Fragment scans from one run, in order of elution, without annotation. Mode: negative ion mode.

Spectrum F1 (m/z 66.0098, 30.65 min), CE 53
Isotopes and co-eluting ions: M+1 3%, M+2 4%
50.7981(1); 50.9753(1); 66.0099(100)

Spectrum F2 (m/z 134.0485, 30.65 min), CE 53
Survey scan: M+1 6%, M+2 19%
62.9064(39); 94.9407(42); 107.0376(50); 118.9319(47); 128.9456(44); 134.0488(100)

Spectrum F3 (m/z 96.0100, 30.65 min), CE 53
50.0033(86); 68.0142(100); 91.9920(27); 96.0104(33)

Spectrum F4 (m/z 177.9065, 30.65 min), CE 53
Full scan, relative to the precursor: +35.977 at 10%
60.8921(14); 61.9883(100); 91.9918(21); 123.1576(16)

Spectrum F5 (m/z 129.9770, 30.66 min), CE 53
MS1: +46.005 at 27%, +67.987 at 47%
54.0011(12); 61.9884(100); 65.4321(16); 94.2972(12)

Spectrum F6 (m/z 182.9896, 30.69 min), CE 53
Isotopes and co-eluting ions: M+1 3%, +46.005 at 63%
68.9959(100); 112.9872(27)

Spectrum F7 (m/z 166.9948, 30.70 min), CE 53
68.9959(100); 69.0719(14); 90.8998(15); 100.0467(17)

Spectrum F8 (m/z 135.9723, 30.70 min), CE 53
58.0721(5); 61.9884(100); 91.9931(6); 135.9727(16)

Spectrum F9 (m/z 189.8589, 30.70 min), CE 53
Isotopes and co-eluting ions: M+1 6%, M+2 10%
53.0469(17); 61.9884(100); 91.9908(18); 143.8665(47)

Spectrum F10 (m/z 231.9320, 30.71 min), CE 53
61.9884(100); 70.8837(6); 91.9905(10); 99.9269(16)

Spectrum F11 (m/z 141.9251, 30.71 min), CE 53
50.9936(15); 85.1209(19); 91.9904(32); 99.9269(100); 109.9356(35)

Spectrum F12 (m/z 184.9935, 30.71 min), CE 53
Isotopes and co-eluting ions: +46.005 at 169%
60.0745(15); 68.9959(100); 109.9500(15); 114.9913(20)

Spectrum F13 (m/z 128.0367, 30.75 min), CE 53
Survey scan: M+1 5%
53.2667(14); 83.4112(16); 97.2282(18); 128.0368(100)

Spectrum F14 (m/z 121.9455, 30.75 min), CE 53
61.9884(100)

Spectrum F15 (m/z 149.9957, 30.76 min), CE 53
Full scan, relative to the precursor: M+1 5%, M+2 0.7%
66.3829(46); 66.8046(58); 91.9904(79); 92.9294(56); 100.3203(63); 104.4515(56); 108.0217(100)

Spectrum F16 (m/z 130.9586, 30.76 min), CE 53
53.0158(52); 77.9881(48); 91.9880(69); 91.9932(100)

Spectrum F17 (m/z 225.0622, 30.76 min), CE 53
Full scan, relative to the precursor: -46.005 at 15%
58.8387(65); 67.3538(65); 72.5813(75); 75.6776(73); 90.3782(72); 91.9925(100); 146.6931(87); 174.1917(73); 179.5005(70); 179.8296(75)

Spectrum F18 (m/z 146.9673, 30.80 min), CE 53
61.9884(100)

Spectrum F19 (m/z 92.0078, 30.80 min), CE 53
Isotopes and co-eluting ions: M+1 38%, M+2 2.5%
53.1715(85); 67.5884(89); 80.4701(100); 90.1629(95)

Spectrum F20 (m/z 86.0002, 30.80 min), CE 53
50.7835(4); 57.6959(5); 62.5852(5); 62.8379(5); 75.3789(5); 77.3499(5); 83.6704(5); 86.0003(100)

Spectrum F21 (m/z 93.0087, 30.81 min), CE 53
64.0067(31); 65.0148(68); 65.9985(19); 93.0104(100)

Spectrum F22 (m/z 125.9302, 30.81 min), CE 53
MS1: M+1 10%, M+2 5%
68.2205(24); 84.2389(27); 91.9933(32); 93.4019(29); 93.5560(33); 106.4778(26); 125.9305(100)

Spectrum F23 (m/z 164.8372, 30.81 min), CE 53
61.9884(100); 76.0709(27); 82.0699(31); 82.9614(29); 105.1205(33); 164.8372(55)

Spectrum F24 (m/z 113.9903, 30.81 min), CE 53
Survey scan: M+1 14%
51.0654(25); 63.9331(28); 68.9961(65); 69.9994(93); 70.0301(35); 91.9925(100)

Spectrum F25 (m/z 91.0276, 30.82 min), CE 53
52.5414(88); 52.6527(100); 62.2008(90); 64.1785(87)

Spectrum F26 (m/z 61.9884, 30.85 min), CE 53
61.9884(100)

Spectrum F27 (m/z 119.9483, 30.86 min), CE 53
61.9884(100)

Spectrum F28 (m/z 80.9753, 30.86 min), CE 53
54.7367(100); 66.1556(86)

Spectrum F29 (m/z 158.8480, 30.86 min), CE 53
54.4177(98); 137.8412(93); 144.4961(100)

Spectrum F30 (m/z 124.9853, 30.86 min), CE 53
61.9884(100); 91.9910(11); 96.9612(9)

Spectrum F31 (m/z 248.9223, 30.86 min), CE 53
57.2155(39); 60.2980(38); 61.9883(36); 75.7000(53); 81.5818(35); 87.7336(38); 88.6329(34); 93.1769(39); 99.9270(100)

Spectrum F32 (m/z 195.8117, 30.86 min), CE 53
60.6812(25); 61.9883(34); 62.1018(25); 65.2514(25); 88.2550(29); 91.9906(86); 107.2038(28); 160.8437(100)

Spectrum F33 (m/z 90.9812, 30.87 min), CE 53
50.1856(85); 52.9962(89); 58.8040(96); 62.4472(99); 71.7892(91); 73.5878(100); 83.7047(91)

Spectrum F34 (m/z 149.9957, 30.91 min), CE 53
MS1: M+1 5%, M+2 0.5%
87.5590(16); 106.0060(54); 149.9958(100)

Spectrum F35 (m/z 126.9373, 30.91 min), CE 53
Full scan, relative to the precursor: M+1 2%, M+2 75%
51.2453(8); 59.0138(10); 61.7094(9); 66.5287(9); 70.7459(8); 82.9468(100); 91.7250(8); 99.5307(7)

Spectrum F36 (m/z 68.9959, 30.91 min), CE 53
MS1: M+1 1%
50.3265(90); 53.0870(93); 62.9718(98); 64.7773(100)

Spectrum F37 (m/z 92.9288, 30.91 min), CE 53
65.0148(74); 65.9990(51); 92.9293(100)

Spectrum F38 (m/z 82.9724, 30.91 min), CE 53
51.7518(79); 53.6392(92); 59.2129(79); 70.5252(92); 73.5824(97); 75.3758(95); 80.0174(100)

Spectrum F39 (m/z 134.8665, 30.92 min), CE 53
50.9197(7); 54.9287(8); 65.0146(25); 66.0098(9); 91.9910(21); 92.0263(46); 99.9270(18); 121.0367(9); 134.8669(100)

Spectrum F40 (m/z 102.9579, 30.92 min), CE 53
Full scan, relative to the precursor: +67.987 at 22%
59.0138(76); 61.9884(100); 68.2002(49); 81.7286(45); 83.7084(50)

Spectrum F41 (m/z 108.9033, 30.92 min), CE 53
62.3238(36); 62.4825(34); 77.7283(35); 91.9923(100)

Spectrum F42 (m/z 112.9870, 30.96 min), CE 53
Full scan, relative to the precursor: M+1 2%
68.9960(100)

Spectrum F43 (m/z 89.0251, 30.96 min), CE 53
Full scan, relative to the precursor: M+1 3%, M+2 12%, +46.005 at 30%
55.1852(6); 84.6266(9); 86.7431(8); 89.0252(100)

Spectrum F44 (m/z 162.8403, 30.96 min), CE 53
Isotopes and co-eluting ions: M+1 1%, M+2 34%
61.9884(100); 162.8404(24)

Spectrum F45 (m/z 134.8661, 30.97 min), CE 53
55.9591(7); 65.0147(21); 91.9901(18); 92.0263(44); 99.9277(10); 134.8670(100)

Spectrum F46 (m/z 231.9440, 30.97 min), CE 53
61.9884(100); 91.9914(14); 99.9267(20); 102.0900(7)

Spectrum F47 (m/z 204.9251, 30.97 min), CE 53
52.0381(8); 61.9883(100); 63.9615(9); 91.9927(16); 104.8876(8); 128.9604(12)

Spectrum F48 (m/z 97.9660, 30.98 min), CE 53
55.3783(34); 61.9885(100); 75.9314(37); 80.2841(39); 83.4171(37); 83.7855(37)

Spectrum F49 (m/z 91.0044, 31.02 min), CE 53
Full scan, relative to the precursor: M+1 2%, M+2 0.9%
56.2564(75); 64.6672(73); 65.1325(82); 67.5020(79); 74.3942(100); 82.7981(80)

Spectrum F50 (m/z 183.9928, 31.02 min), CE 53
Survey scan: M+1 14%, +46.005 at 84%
68.9959(100); 69.9993(53); 91.9905(5); 112.9872(11); 113.9903(20)

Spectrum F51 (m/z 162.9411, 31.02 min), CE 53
61.9884(100)

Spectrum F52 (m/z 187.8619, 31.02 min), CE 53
61.9884(100); 91.9911(14); 141.8693(52); 159.8802(39)

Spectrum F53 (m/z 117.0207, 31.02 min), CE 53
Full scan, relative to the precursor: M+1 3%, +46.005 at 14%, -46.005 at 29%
73.0297(100); 91.9913(15); 99.9272(54); 117.0212(22)

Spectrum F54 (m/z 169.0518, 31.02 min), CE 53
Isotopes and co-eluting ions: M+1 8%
83.0143(100); 87.0992(51); 142.8513(54); 165.2134(56); 169.0517(86)

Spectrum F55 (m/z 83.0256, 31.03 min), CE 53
50.2802(8); 53.9292(7); 55.4718(8); 65.7913(9); 67.1499(9); 68.2044(8); 71.5639(7); 83.0257(100)

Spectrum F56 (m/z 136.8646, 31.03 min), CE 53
54.9232(24); 79.9578(52); 80.9653(29); 91.9929(41); 93.0356(33); 136.8645(100)

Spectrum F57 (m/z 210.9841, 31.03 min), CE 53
52.8275(44); 55.6154(49); 56.5509(55); 67.5519(54); 68.9961(100); 70.0449(50); 73.2400(46); 82.1949(56); 96.6161(56); 112.1918(55); 135.2011(52); 202.3317(54)

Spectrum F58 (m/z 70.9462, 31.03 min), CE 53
54.5958(100); 64.2289(93); 66.0686(97)

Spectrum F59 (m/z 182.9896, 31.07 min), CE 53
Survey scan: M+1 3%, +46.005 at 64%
68.9959(100); 112.9872(26)

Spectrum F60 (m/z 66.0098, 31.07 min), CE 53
51.8211(2); 55.1883(1); 66.0099(100)

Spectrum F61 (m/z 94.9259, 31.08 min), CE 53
52.2458(23); 54.1980(21); 55.4747(22); 55.4784(22); 56.6881(25); 64.2477(29); 79.8741(25); 94.9262(100)

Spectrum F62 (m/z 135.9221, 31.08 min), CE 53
59.5252(6); 61.9883(100); 95.4650(6); 99.9282(7); 111.8153(7)

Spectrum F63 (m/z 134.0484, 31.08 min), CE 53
50.9470(25); 99.9311(30); 107.0375(36); 134.0487(100)

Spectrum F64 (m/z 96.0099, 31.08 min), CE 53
50.0034(37); 68.0143(100); 91.9930(26); 96.0102(23)

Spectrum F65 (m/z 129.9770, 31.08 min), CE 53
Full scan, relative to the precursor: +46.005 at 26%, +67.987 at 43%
58.1869(8); 59.4257(8); 61.9883(100); 68.7410(9); 75.6185(9); 75.6267(9); 77.3171(9); 81.7576(10); 83.8850(9); 86.3903(8); 88.5363(8); 96.7087(9); 104.9947(10)

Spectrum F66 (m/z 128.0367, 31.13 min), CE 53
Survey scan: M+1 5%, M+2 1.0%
50.9114(8); 84.0457(10); 90.8647(9); 128.0370(100)

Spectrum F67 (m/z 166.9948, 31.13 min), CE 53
68.9959(100); 91.9925(16); 100.2971(13); 124.9613(15)

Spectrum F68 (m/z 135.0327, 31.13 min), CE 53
65.0147(69); 66.0100(25); 92.0263(100); 99.9265(44); 135.0330(79)

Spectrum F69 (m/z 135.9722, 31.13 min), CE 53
61.9884(100); 62.9476(5); 84.0304(5); 91.9894(7); 135.9727(13)

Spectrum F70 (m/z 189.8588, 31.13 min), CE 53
60.9457(13); 61.9883(100); 91.9930(23); 96.1310(15); 143.8665(34)

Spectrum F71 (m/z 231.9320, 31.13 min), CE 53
58.9444(9); 61.0473(6); 61.9884(100); 91.9915(9); 99.9269(20); 128.0513(7)

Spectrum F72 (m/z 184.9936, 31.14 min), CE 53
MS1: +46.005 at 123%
51.1896(12); 59.7008(12); 68.9959(100); 81.6367(15); 89.5751(12); 114.9912(13)

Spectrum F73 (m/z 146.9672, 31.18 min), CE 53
61.9885(100)

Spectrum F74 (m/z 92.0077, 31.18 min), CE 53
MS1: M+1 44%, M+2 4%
60.4383(77); 65.2537(83); 86.3032(100)

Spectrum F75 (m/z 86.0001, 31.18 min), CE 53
55.0820(5); 61.7718(5); 65.1345(5); 78.8915(6); 86.0002(100)

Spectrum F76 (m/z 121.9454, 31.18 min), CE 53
61.9884(100)

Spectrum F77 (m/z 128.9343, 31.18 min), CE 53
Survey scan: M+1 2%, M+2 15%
60.8105(10); 79.2586(11); 81.9469(12); 84.9438(100); 86.7341(15); 91.9900(15); 117.7420(11)

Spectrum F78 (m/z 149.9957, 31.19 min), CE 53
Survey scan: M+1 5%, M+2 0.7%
53.2521(72); 53.5945(65); 57.0448(67); 88.1578(100); 92.9293(84); 94.3465(82); 103.5073(83); 108.0230(94)

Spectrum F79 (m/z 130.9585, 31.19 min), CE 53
51.1081(52); 60.7699(63); 86.9408(100); 91.9919(73); 92.6804(77)

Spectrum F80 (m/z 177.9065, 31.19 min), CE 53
59.9589(15); 61.9884(100); 91.9892(16); 91.9941(15); 159.8895(18)

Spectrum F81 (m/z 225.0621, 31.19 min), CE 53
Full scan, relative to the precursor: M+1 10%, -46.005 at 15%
50.1300(31); 52.3324(41); 60.0752(44); 78.7078(41); 84.5742(45); 91.9923(100); 94.3379(47); 96.4749(47); 135.3096(49); 202.2681(42)

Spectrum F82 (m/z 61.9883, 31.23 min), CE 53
61.9884(100)

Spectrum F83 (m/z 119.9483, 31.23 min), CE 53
61.9883(100)

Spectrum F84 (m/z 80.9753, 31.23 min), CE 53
54.0165(83); 64.9373(100); 76.0972(77)

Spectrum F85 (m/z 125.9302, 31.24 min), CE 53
50.5242(26); 56.7037(30); 57.0902(30); 58.0898(35); 78.8665(33); 125.9303(100)

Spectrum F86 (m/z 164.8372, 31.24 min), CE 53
50.8612(24); 52.7878(28); 53.1463(29); 54.3954(26); 61.9884(100); 66.5591(30); 73.6617(29); 85.3621(30); 87.2276(31); 97.8967(33); 148.8321(39)

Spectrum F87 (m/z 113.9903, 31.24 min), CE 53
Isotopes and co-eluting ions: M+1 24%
60.0017(44); 68.9958(100); 69.9992(80); 72.0142(53); 91.9883(60); 91.9932(99)

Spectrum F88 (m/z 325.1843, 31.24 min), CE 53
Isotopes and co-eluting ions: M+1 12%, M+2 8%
51.0131(14); 72.9202(15); 74.9281(16); 79.9582(65); 119.0517(84); 183.0129(100); 325.1873(53)

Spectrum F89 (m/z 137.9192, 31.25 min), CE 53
53.7942(10); 55.8564(11); 56.7413(11); 61.9883(100); 65.9986(14); 69.1340(12); 91.9906(15); 127.5325(12); 132.6706(15)

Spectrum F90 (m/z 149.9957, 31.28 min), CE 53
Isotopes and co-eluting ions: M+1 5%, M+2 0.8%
64.0015(18); 77.0719(15); 106.0058(62); 126.1489(18); 149.9956(100)

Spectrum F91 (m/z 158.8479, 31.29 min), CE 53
54.1671(73); 55.0245(73); 57.1317(75); 59.5675(77); 71.6932(88); 98.4822(100); 101.4668(81)

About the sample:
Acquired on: Thermo Q Exactive Orbitrap
Study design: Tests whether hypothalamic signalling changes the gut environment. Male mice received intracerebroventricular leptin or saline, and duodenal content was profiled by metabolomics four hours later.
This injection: run type: pooled QC; sample source: Quality Control; chromatography: HILIC; Merck SeQuant ZIC-HILIC (150 x 2.1 mm, 5 µm); treatment group: Quality Control; material: Duodenum
Title: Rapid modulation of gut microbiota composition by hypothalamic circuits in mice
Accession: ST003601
